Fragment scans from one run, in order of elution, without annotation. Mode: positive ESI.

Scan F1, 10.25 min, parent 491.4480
DOMINANT [above 70% of base peak]: 491.442. MINOR [10-30%]: 489.426 / 489.324 / 489.253 / 488.368 / 270.316 / 242.280. TRACE [below 10%]: 474.394 / 467.472 / 422.298 / 409.329 / 381.305 / 360.321 / 345.278 / 283.897 / 270.984 / 255.234 / 239.123 / 228.220 / 200.946 / 199.173 / 184.892.

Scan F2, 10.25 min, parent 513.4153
DOMINANT [above 70% of base peak]: 513.412. MINOR [10-30%]: 510.584 / 510.393 / 510.351 / 264.925 / 226.950. TRACE [below 10%]: 511.563 / 510.846 / 497.302 / 469.949 / 451.455 / 445.194 / 433.440 / 384.249 / 374.878 / 319.806 / 308.887 / 306.891 / 242.920 / 220.215 / 184.887 / 173.147.

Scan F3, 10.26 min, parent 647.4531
DOMINANT [above 70% of base peak]: 647.448. MINOR [10-30%]: 645.549 / 645.466 / 645.309 / 644.484 / 498.907 / 447.906 / 394.268 / 378.909 / 139.065. TRACE [below 10%]: 645.421 / 599.436 / 529.959 / 507.292 / 471.339 / 424.296 / 377.294 / 363.268 / 333.240 / 300.150 / 262.176 / 226.950.

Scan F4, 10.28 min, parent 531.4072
DOMINANT [above 70% of base peak]: 531.400. MINOR [10-30%]: 529.406 / 339.059 / 245.115 / 226.950. TRACE [below 10%]: 528.407 / 497.341 / 496.805 / 495.333 / 471.291 / 453.783 / 420.451 / 379.764 / 358.154 / 341.397 / 328.241 / 324.087 / 294.936 / 277.184 / 189.025 / 174.908 / 158.961.

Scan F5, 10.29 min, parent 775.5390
DOMINANT [above 70% of base peak]: 775.538. MINOR [10-30%]: 773.556 / 773.359 / 701.462 / 660.410 / 659.408 / 417.019 / 329.153 / 226.951. TRACE [below 10%]: 772.547 / 771.526 / 769.219 / 606.472 / 585.852 / 537.236 / 500.293 / 385.233 / 376.298 / 301.124 / 209.117 / 198.083 / 197.085.

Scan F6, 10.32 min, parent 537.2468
DOMINANT [above 70% of base peak]: 537.242. MINOR [10-30%]: 535.454 / 534.450 / 409.327 / 177.112. TRACE [below 10%]: 535.574 / 534.831 / 528.495 / 517.332 / 513.019 / 496.300 / 491.418 / 404.925 / 306.245 / 303.719 / 266.931 / 265.963 / 228.192 / 221.108 / 210.004 / 179.073 / 145.126.

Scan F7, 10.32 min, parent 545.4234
DOMINANT [above 70% of base peak]: 545.419. MINOR [10-30%]: 543.395. TRACE [below 10%]: 543.325 / 525.429 / 511.406 / 502.388 / 447.422 / 420.279 / 419.272 / 414.767 / 371.170 / 339.261 / 320.868 / 293.134 / 291.168 / 289.233 / 282.250 / 266.071 / 231.205 / 199.087 / 155.071 / 146.106.

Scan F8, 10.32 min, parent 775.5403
DOMINANT [above 70% of base peak]: 775.535. MAJOR [30-70%]: 226.952. MINOR [10-30%]: 757.525 / 742.524 / 673.425 / 661.423 / 659.416 / 632.433 / 631.414 / 576.357 / 562.342 / 561.343 / 417.266 / 373.236 / 371.177 / 362.923 / 329.160 / 242.168 / 197.078 / 169.046. TRACE [below 10%]: 674.429 / 301.137.

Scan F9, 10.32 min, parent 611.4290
DOMINANT [above 70% of base peak]: 611.424. MINOR [10-30%]: 608.938. TRACE [below 10%]: 609.497 / 608.846 / 608.763 / 576.894 / 569.381 / 559.477 / 546.366 / 524.267 / 474.940 / 439.156 / 355.194 / 339.187 / 337.193 / 336.942 / 319.159 / 274.942 / 239.185 / 234.079 / 226.949 / 108.057.

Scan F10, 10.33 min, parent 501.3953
DOMINANT [above 70% of base peak]: 501.390. MAJOR [30-70%]: 226.950. MINOR [10-30%]: 499.370 / 498.319 / 281.121 / 158.962. TRACE [below 10%]: 499.533 / 459.875 / 459.329 / 453.212 / 437.178 / 388.848 / 370.721 / 320.868 / 292.957 / 254.878 / 227.954 / 222.101 / 210.119 / 179.107 / 157.143 / 76.024.

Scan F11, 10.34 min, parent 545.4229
DOMINANT [above 70% of base peak]: 545.418. TRACE [below 10%]: 543.405 / 543.369 / 500.155 / 489.258 / 481.392 / 433.337 / 419.271 / 381.340 / 350.167 / 347.179 / 333.169 / 325.195 / 320.162 / 296.161 / 293.195 / 293.134 / 263.163 / 243.940 / 171.066 / 146.115 / 81.097.

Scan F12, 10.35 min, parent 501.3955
DOMINANT [above 70% of base peak]: 501.391. MAJOR [30-70%]: 226.951. MINOR [10-30%]: 499.365 / 454.852 / 375.255 / 362.923 / 320.860 / 229.091 / 158.968. TRACE [below 10%]: 499.283 / 498.527 / 430.917 / 430.475 / 388.861 / 363.928 / 271.252 / 270.239 / 252.876 / 232.137 / 206.194 / 193.154 / 184.885.

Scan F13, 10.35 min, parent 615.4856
DOMINANT [above 70% of base peak]: 615.478. MAJOR [30-70%]: 612.424 / 611.923. MINOR [10-30%]: 613.953 / 612.924 / 612.362 / 611.432 / 306.896 / 260.069 / 226.951. TRACE [below 10%]: 613.538 / 590.364 / 549.906 / 545.406 / 427.252 / 341.202 / 320.867 / 277.171 / 216.923 / 210.084 / 175.071 / 172.067.

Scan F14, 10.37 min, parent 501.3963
DOMINANT [above 70% of base peak]: 501.392. MAJOR [30-70%]: 226.951. MINOR [10-30%]: 270.248. TRACE [below 10%]: 499.293 / 466.315 / 462.417 / 456.827 / 423.350 / 400.863 / 400.078 / 372.985 / 363.944 / 362.928 / 311.126 / 297.227 / 289.145 / 276.132 / 231.066 / 228.956 / 227.956 / 185.894 / 158.962.

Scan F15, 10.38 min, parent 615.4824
DOMINANT [above 70% of base peak]: 611.925. MAJOR [30-70%]: 615.478 / 612.931 / 612.426. MINOR [10-30%]: 613.439 / 613.346 / 611.439 / 574.626 / 527.123 / 320.868 / 310.912 / 275.115. TRACE [below 10%]: 583.403 / 582.399 / 495.746 / 491.109 / 443.236 / 426.759 / 346.872 / 277.176 / 238.152 / 236.142.

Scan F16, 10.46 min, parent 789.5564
DOMINANT [above 70% of base peak]: 789.545. MAJOR [30-70%]: 547.323. MINOR [10-30%]: 787.494 / 729.501 / 715.474 / 702.468 / 701.499 / 701.455 / 687.447 / 659.408 / 617.400 / 604.381 / 603.395 / 548.328 / 491.298 / 441.285 / 403.247 / 369.214 / 343.222 / 315.186 / 226.952. TRACE [below 10%]: 239.111.

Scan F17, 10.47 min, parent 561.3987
DOMINANT [above 70% of base peak]: 492.401 / 270.243. MAJOR [30-70%]: 561.393. MINOR [10-30%]: 493.403 / 491.447 / 271.245 / 242.216. TRACE [below 10%]: 559.598 / 497.139 / 495.404 / 457.807 / 425.920 / 362.336 / 357.146 / 328.332 / 326.310 / 298.119 / 270.067 / 226.952 / 219.124 / 196.973 / 137.043.

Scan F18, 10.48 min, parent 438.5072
DOMINANT [above 70% of base peak]: 438.504. TRACE [below 10%]: 436.493 / 436.341 / 435.373 / 435.343 / 434.435 / 406.219 / 405.313 / 377.395 / 372.175 / 371.168 / 346.875 / 322.856 / 295.271 / 270.313 / 264.245 / 235.922 / 235.173 / 233.239 / 194.112 / 189.014 / 145.068.

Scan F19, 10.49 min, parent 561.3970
DOMINANT [above 70% of base peak]: 561.391 / 492.401. MAJOR [30-70%]: 270.244. MINOR [10-30%]: 559.392 / 558.428 / 493.402 / 326.302 / 202.097 / 135.058. TRACE [below 10%]: 532.353 / 517.377 / 491.443 / 478.895 / 461.865 / 340.255 / 299.282 / 271.251 / 268.983 / 227.198 / 193.091 / 191.185 / 189.069.

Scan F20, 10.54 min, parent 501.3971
DOMINANT [above 70% of base peak]: 226.950. MAJOR [30-70%]: 158.962. MINOR [10-30%]: 499.525 / 499.432 / 499.365 / 498.956 / 458.401 / 413.299 / 375.251 / 362.925 / 343.236 / 314.323 / 312.227 / 303.297 / 294.942 / 289.140 / 283.208 / 280.276 / 254.841 / 228.956 / 216.916 / 184.889.

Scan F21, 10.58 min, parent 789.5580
DOMINANT [above 70% of base peak]: 789.548. TRACE [below 10%]: 771.540 / 617.402 / 589.369 / 575.357 / 561.338 / 548.324 / 547.322 / 476.308 / 475.299 / 431.277 / 403.244 / 387.251 / 385.219 / 369.224 / 359.219 / 343.222 / 329.156 / 285.131 / 257.101 / 228.150 / 197.079.

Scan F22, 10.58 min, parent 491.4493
DOMINANT [above 70% of base peak]: 491.443. MINOR [10-30%]: 270.242. TRACE [below 10%]: 489.410 / 489.351 / 488.399 / 487.309 / 410.230 / 398.212 / 393.292 / 326.305 / 298.275 / 272.252 / 271.250 / 270.314 / 270.198 / 263.157 / 242.283 / 242.211 / 241.922 / 220.921 / 216.920 / 214.178.

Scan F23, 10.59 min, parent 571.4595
DOMINANT [above 70% of base peak]: 571.455. TRACE [below 10%]: 569.374 / 568.480 / 568.423 / 556.471 / 526.842 / 524.889 / 507.141 / 503.385 / 503.256 / 431.924 / 399.193 / 377.192 / 375.035 / 371.164 / 306.028 / 283.112 / 251.129 / 226.953 / 224.097 / 223.172 / 185.130.

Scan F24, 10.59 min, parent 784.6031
DOMINANT [above 70% of base peak]: 784.598 / 547.324 / 228.146. MAJOR [30-70%]: 701.455 / 687.438 / 673.441 / 617.398 / 589.370 / 575.345 / 475.301 / 403.243 / 362.929 / 362.199 / 359.224 / 341.201 / 332.206 / 329.154 / 307.263 / 301.124 / 285.133 / 226.954 / 169.053.

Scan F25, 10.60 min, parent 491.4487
DOMINANT [above 70% of base peak]: 491.445. MINOR [10-30%]: 488.408 / 270.242. TRACE [below 10%]: 489.411 / 489.303 / 488.335 / 393.301 / 326.307 / 317.243 / 271.243 / 268.307 / 263.164 / 242.286 / 242.212 / 226.950 / 226.218 / 218.927 / 214.181 / 192.061 / 177.128 / 177.036 / 101.944.

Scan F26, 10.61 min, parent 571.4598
DOMINANT [above 70% of base peak]: 571.457. TRACE [below 10%]: 568.493 / 566.176 / 556.787 / 527.401 / 524.439 / 508.386 / 502.387 / 501.394 / 469.181 / 453.317 / 362.936 / 344.179 / 337.869 / 305.156 / 301.210 / 298.968 / 243.209 / 226.951 / 188.028 / 166.087 / 164.042.

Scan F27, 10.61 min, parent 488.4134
DOMINANT [above 70% of base peak]: 488.407. MAJOR [30-70%]: 270.244. TRACE [below 10%]: 486.296 / 485.384 / 480.817 / 436.266 / 401.231 / 393.291 / 386.303 / 382.199 / 373.181 / 354.335 / 352.801 / 326.313 / 317.243 / 298.269 / 264.168 / 242.210 / 226.948 / 226.224 / 195.053 / 177.126.

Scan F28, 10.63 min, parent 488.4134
DOMINANT [above 70% of base peak]: 488.408. MAJOR [30-70%]: 270.244. TRACE [below 10%]: 408.862 / 382.896 / 375.248 / 373.288 / 359.285 / 357.157 / 344.160 / 338.293 / 298.274 / 292.820 / 287.010 / 277.210 / 277.174 / 276.928 / 246.815 / 216.917 / 198.007 / 158.962 / 133.014 / 90.980.

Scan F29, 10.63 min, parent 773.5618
DOMINANT [above 70% of base peak]: 773.554. MINOR [10-30%]: 226.952. TRACE [below 10%]: 771.531 / 674.434 / 646.397 / 645.395 / 641.769 / 634.868 / 566.889 / 561.338 / 533.310 / 498.896 / 489.434 / 441.339 / 437.305 / 430.913 / 362.925 / 330.759 / 315.141 / 293.117 / 199.062 / 158.965.

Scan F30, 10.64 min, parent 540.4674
DOMINANT [above 70% of base peak]: 397.290. MAJOR [30-70%]: 540.468 / 538.616 / 537.616 / 404.916 / 121.066. MINOR [10-30%]: 538.573 / 538.486 / 537.580 / 537.419 / 537.252 / 507.287 / 491.708 / 478.350 / 419.301 / 405.846 / 336.928 / 329.205 / 321.259 / 259.806 / 200.949 / 158.959.

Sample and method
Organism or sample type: Cyanobacteria
Instrument: maXis
Preparation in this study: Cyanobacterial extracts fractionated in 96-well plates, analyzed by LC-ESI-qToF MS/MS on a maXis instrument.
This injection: method: LC-ESI-qToF MS/MS, maXis
Project: Cyanobacteria
